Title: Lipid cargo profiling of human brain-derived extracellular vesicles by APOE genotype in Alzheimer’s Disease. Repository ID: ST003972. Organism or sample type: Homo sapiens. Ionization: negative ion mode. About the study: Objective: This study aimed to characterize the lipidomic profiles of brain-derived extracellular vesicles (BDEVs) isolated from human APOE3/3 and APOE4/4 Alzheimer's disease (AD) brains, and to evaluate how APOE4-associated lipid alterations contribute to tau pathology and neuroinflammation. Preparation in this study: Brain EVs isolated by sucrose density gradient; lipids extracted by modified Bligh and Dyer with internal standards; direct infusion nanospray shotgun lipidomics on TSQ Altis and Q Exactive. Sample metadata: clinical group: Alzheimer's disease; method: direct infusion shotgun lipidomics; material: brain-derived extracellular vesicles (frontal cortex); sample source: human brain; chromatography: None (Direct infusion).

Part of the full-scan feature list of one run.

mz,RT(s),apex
860.675,47,1.2e5
773.554,47,1.1e5
740.538,47,1.1e5
769.571,47,1.0e5
799.567,47,9.6e4
655.563,47,9.5e4
700.602,47,9.2e4
886.654,47,9.0e4
965.561,47,8.8e4
614.529,47,8.7e4
654.363,47,7.9e4
741.473,48,7.9e4
660.523,48,6.6e4
701.495,49,1.1e5
627.532,49,6.9e4
800.509,50,1.3e5
830.520,50,1.0e5
699.981,50,1.0e5
822.634,50,1.0e5
671.466,50,9.9e4
837.623,50,9.9e4
847.627,50,8.7e4
898.546,50,8.6e4
584.518,50,8.4e4
779.521,50,8.1e4
592.362,51,1.3e5
784.512,51,1.2e5
736.405,51,1.1e5
870.515,51,9.5e4
744.490,51,9.0e4
762.507,51,8.8e4
564.294,51,8.8e4
727.529,51,8.4e4
607.363,51,7.3e4
856.645,51,6.5e4
650.368,51,7.8e4
752.559,52,1.0e5
661.547,52,9.9e4
671.595,52,9.7e4
740.012,52,8.7e4
608.321,52,8.7e4
770.364,52,8.4e4
830.594,52,7.7e4
652.480,53,1.4e5
699.479,53,1.3e5
772.522,53,1.3e5
701.997,53,1.2e5
711.626,53,1.0e5
914.505,53,7.3e4
842.552,53,7.0e4
814.597,53,1.0e5
900.527,53,1.0e5
788.583,53,9.9e4
992.925,53,8.8e4
867.522,53,8.8e4
856.498,53,8.5e4
823.566,53,7.3e4
797.534,54,1.1e5
648.352,54,9.0e4
832.514,54,8.8e4
974.790,54,8.2e4
678.363,54,6.2e4
916.522,55,8.8e4
835.647,55,8.7e4
914.542,55,7.9e4
698.604,55,9.3e4
603.532,55,9.0e4
947.514,55,7.8e4
805.522,56,9.9e4
729.545,56,8.3e4
818.629,56,8.3e4
655.563,56,8.2e4
682.527,56,7.5e4
740.523,56,6.8e4
872.567,56,6.9e4
562.315,57,1.2e5
724.529,57,9.1e4
700.602,57,8.9e4
664.348,57,8.4e4
756.556,57,8.2e4
601.323,57,6.7e4
890.687,58,8.1e4
687.607,58,7.6e4
601.461,59,7.1e4
762.506,59,1.1e5
890.669,59,9.3e4
783.537,59,8.9e4
860.657,59,8.8e4
877.655,59,6.9e4
909.641,59,6.8e4
729.528,60,7.1e4
725.513,60,8.6e4
700.989,60,8.2e4
647.467,60,8.0e4
843.520,60,7.6e4
788.507,61,8.7e4
851.528,61,8.1e4
856.499,61,8.0e4
912.569,61,7.6e4
703.521,62,1.3e5
891.606,62,1.0e5
854.521,62,9.4e4
916.619,62,9.4e4
761.554,62,9.0e4
827.522,62,8.3e4
845.611,62,7.8e4
650.368,62,7.7e4
869.555,62,7.3e4
648.353,62,7.1e4
799.568,62,6.8e4
772.522,62,1.2e5
564.294,62,7.4e4
754.517,62,7.3e4
729.490,62,7.2e4
696.373,62,7.0e4
821.489,62,6.0e4
974.789,63,7.6e4
914.504,63,6.7e4
872.568,63,7.4e4
745.559,64,1.2e5
779.522,64,7.8e4
876.589,64,7.6e4
870.659,64,6.3e4
661.547,65,6.9e4
753.505,65,5.9e4
728.496,65,6.4e4
603.532,67,6.1e4
804.540,68,1.3e5
751.529,68,1.2e5
899.531,68,1.1e5
727.474,68,1.1e5
700.486,68,9.6e4
669.580,68,7.9e4
794.951,68,6.6e4
765.527,69,1.2e5
889.581,69,1.0e5
819.537,69,1.0e5
890.686,69,1.0e5
782.568,69,9.2e4
724.529,69,9.1e4
930.535,69,8.0e4
842.550,69,7.8e4
614.529,69,7.6e4
872.640,69,7.2e4
799.533,69,7.1e4
853.509,69,6.4e4
811.569,69,1.1e5
703.507,69,1.0e5
788.582,69,9.8e4
668.379,69,9.5e4
723.517,69,8.5e4
886.510,69,7.9e4
651.388,69,7.7e4
898.545,69,6.4e4
699.479,70,1.1e5
872.565,70,9.7e4
779.543,70,8.7e4
756.556,70,7.7e4
701.495,71,1.0e5
808.528,72,1.3e5
711.498,72,1.0e5
632.492,72,1.0e5
630.561,72,9.5e4
860.657,72,9.3e4
765.552,72,8.5e4
655.563,72,8.5e4
869.556,72,8.3e4
843.632,72,7.9e4
859.628,72,7.9e4
843.538,72,7.7e4
879.671,72,8.1e4
851.659,72,7.6e4
830.629,73,6.6e4
764.538,73,7.0e4
832.608,74,8.4e4
942.929,74,6.6e4
818.549,74,1.3e5
783.537,74,9.6e4
736.487,74,9.4e4
594.342,74,9.2e4
762.507,74,8.3e4
727.529,75,1.1e5
652.480,75,1.1e5
949.566,75,9.2e4
701.997,75,8.6e4
627.532,75,8.6e4
740.012,75,8.3e4
867.522,75,7.3e4
661.547,75,7.2e4
729.545,75,6.6e4
856.644,75,6.5e4
810.946,76,9.0e4
564.295,76,8.1e4
910.939,76,6.9e4
976.931,76,7.6e4
860.538,77,1.3e5
919.676,77,1.2e5
893.538,77,1.2e5
700.486,77,1.2e5
832.514,77,1.1e5
609.950,77,1.0e5
870.552,77,9.9e4
889.580,77,9.8e4
916.620,77,8.6e4
700.602,77,8.6e4
574.497,77,8.0e4
601.461,77,8.0e4
779.522,77,7.4e4
756.556,77,7.2e4
583.287,77,7.2e4
808.527,78,1.3e5
578.275,78,8.8e4
860.674,78,7.8e4
650.368,78,8.3e4
607.362,78,8.0e4
912.570,78,7.6e4
909.641,79,9.0e4
856.500,79,7.1e4
974.789,80,5.9e4
837.624,80,8.5e4
772.521,81,1.3e5
845.631,81,6.8e4
769.572,81,1.2e5
868.536,81,1.0e5
847.663,81,1.0e5
818.629,81,8.3e4
830.629,81,7.2e4
863.613,82,1.2e5
870.553,82,8.9e4
854.521,83,1.3e5
846.622,83,1.2e5
677.492,83,1.1e5
737.511,83,1.1e5
742.941,83,1.1e5
769.519,83,1.0e5
859.628,83,1.0e5
860.657,83,9.4e4
729.527,83,8.9e4
835.647,83,8.2e4
655.564,83,8.2e4
627.533,83,8.2e4
723.517,83,8.1e4
842.550,83,7.8e4
779.521,83,7.7e4
912.568,83,7.7e4
891.671,83,7.4e4
701.495,84,1.4e5
850.666,84,1.3e5
609.950,84,8.0e4
851.659,84,7.9e4
890.669,84,7.6e4
918.544,84,1.1e5
866.659,84,1.0e5
634.336,84,9.8e4
960.937,85,1.1e5
740.538,85,1.1e5
585.435,85,1.0e5
727.474,85,9.6e4
788.507,85,8.4e4
761.554,85,8.4e4
724.529,85,7.7e4
947.515,85,7.6e4
594.342,85,6.9e4
798.565,85,1.3e5
851.528,85,1.1e5
812.509,85,8.7e4
779.543,85,8.2e4
832.608,85,7.4e4
860.674,87,1.0e5
699.981,87,7.9e4
736.487,87,7.6e4
810.946,87,7.4e4
973.785,87,1.1e5
726.947,88,7.4e4
764.538,88,5.7e4
678.363,88,7.5e4
783.537,89,8.5e4
592.362,90,8.1e4
827.521,90,8.0e4
700.988,90,6.9e4
752.559,90,1.2e5
559.953,90,1.0e5
976.931,90,7.4e4
584.518,90,6.9e4
828.539,90,6.7e4
723.479,91,1.3e5
762.506,91,9.1e4
832.515,91,8.7e4
630.207,92,1.2e5
847.663,92,1.2e5
737.511,92,1.1e5
659.947,92,1.0e5
562.315,92,9.5e4
818.628,92,9.5e4
699.981,92,9.5e4
564.295,92,9.4e4
703.507,92,9.1e4
949.567,92,8.9e4
890.670,92,8.9e4
756.556,92,8.8e4
837.623,92,8.6e4
835.647,92,8.4e4
886.654,92,8.2e4
642.946,92,8.1e4
860.657,92,8.0e4
603.532,92,7.9e4
632.492,92,7.6e4
934.943,92,7.5e4
904.949,92,7.1e4
803.527,92,1.4e5
892.931,92,1.2e5
846.622,92,1.0e5
657.505,92,9.5e4
893.539,92,9.4e4
655.563,92,8.4e4
968.945,92,8.3e4
729.527,92,8.3e4
872.566,92,8.0e4
627.532,92,7.9e4
630.561,92,6.7e4
711.498,92,6.4e4
822.634,93,1.1e5
641.351,93,1.0e5
880.610,93,1.0e5
565.334,93,8.6e4
788.583,93,8.2e4
916.620,93,8.1e4
687.607,93,7.4e4
752.559,96,1.2e5
779.521,96,7.8e4
776.944,96,7.3e4
614.528,96,6.0e4
914.585,97,1.3e5
751.529,97,1.0e5
899.531,97,7.9e4
745.522,97,7.0e4
754.516,97,6.7e4
799.565,97,6.2e4
661.547,97,6.0e4
797.533,97,1.2e5
898.545,97,8.7e4
650.368,99,7.4e4
723.479,99,1.1e5
865.504,99,8.5e4
627.532,99,7.2e4
682.527,99,7.1e4
736.989,99,7.1e4
592.362,100,8.4e4
856.498,100,7.5e4
891.606,100,5.7e4
678.363,100,8.9e4
799.533,100,7.3e4
818.628,100,7.1e4
886.510,100,7.0e4
804.955,100,6.3e4
728.525,101,1.4e5
826.489,101,1.3e5
903.609,101,1.0e5
769.571,101,9.9e4
828.578,101,9.7e4
724.530,101,8.4e4
947.515,101,7.7e4
630.561,101,7.5e4
764.537,101,7.4e4
782.569,101,7.3e4
700.602,101,7.2e4
711.498,101,7.1e4
872.568,101,6.8e4
796.517,101,1.2e5
819.537,101,1.0e5
949.567,101,8.9e4
699.981,101,8.2e4
808.528,101,7.6e4
660.555,101,7.1e4
865.576,103,1.4e5
876.590,103,9.7e4
827.564,103,8.2e4
783.537,103,7.6e4
830.554,103,7.6e4
851.529,103,6.4e4
901.628,104,1.3e5
737.997,104,1.3e5
765.555,104,9.7e4
866.521,104,9.2e4
652.480,104,8.3e4
594.342,104,7.5e4
726.947,104,7.2e4
578.275,104,6.7e4
599.321,104,1.2e5
822.634,104,8.1e4
769.519,104,8.0e4
904.950,104,7.1e4
729.527,104,6.6e4
853.847,106,5.5e4
701.495,107,1.2e5
803.528,107,1.2e5
770.953,107,1.1e5
798.565,107,1.1e5
727.529,107,9.5e4
976.931,107,9.3e4
